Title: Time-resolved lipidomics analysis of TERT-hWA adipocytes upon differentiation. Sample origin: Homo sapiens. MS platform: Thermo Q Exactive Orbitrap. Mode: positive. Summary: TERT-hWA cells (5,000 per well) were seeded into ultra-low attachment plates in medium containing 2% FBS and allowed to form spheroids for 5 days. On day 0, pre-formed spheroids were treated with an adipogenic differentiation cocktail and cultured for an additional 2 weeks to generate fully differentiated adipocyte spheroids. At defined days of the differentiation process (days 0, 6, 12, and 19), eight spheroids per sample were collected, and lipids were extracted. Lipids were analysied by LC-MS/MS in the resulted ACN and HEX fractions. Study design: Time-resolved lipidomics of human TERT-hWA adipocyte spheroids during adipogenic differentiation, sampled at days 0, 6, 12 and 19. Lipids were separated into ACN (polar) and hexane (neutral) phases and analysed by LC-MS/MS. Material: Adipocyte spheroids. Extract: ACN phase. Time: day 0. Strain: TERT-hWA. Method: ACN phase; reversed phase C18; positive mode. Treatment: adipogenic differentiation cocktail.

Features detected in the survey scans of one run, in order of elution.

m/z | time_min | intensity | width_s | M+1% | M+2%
303.2316 | 0.24 | 1.1e4 | 11 | - | -
378.2132 | 0.28 | 1.1e4 | 16 | - | -
334.2953 | 0.28 | 1.1e4 | 24 | - | -
556.8023 | 0.41 | 1.5e4 | 32 | - | -
271.1700 | 0.41 | 1.3e4 | 16 | - | -
702.7929 | 0.41 | 1.2e4 | 19 | - | -
499.9046 | 0.46 | 1.6e4 | 19 | - | -
588.7592 | 0.46 | 1.3e4 | 19 | - | -
306.2283 | 0.46 | 1.1e4 | 16 | - | -
770.7850 | 0.54 | 1.2e4 | 27 | - | -
256.0624 | 0.54 | 1.2e4 | 11 | - | -
293.2106 | 0.59 | 1.3e4 | 16 | - | -
285.2429 | 0.59 | 1.1e4 | 16 | - | -
346.0100 | 0.63 | 1.3e4 | 19 | - | -
313.2352 | 0.81 | 8.1e4 | 29 | - | -
305.2456 | 0.81 | 7.3e4 | 30 | - | -
479.2830 | 0.86 | 1.6e5 | 8 | - | -
275.1263 | 0.86 | 1.5e5 | 16 | - | -
317.1150 | 0.86 | 1.5e5 | 29 | - | -
268.1758 | 0.86 | 1.4e5 | 16 | - | -
271.1155 | 0.86 | 1.3e5 | 16 | - | -
307.1519 | 0.86 | 1.3e5 | 8 | - | -
329.1573 | 0.86 | 1.2e5 | 8 | - | -
313.1622 | 0.86 | 1.1e5 | 11 | - | -
308.2069 | 0.86 | 6.5e4 | 13 | - | -
293.1960 | 0.90 | 1.6e5 | 8 | - | -
327.1781 | 0.90 | 1.5e5 | 8 | - | -
294.1550 | 0.90 | 1.5e5 | 8 | - | -
281.1729 | 0.90 | 1.3e5 | 24 | - | -
296.2433 | 0.90 | 1.1e5 | 16 | - | -
365.3011 | 0.90 | 9.4e4 | 19 | - | -
403.2314 | 0.90 | 9.3e4 | 21 | - | -
263.1623 | 0.95 | 9.0e4 | 11 | - | -
284.1860 | 0.95 | 8.7e4 | 11 | - | -
351.2148 | 0.95 | 7.4e4 | 14 | - | -
319.1879 | 0.95 | 6.3e4 | 24 | - | -
305.1724 | 0.95 | 5.7e4 | 19 | - | -
298.2378 | 0.99 | 1.0e5 | 11 | - | -
270.2065 | 0.99 | 8.5e4 | 11 | - | -
275.1620 | 0.99 | 7.6e4 | 14 | - | -
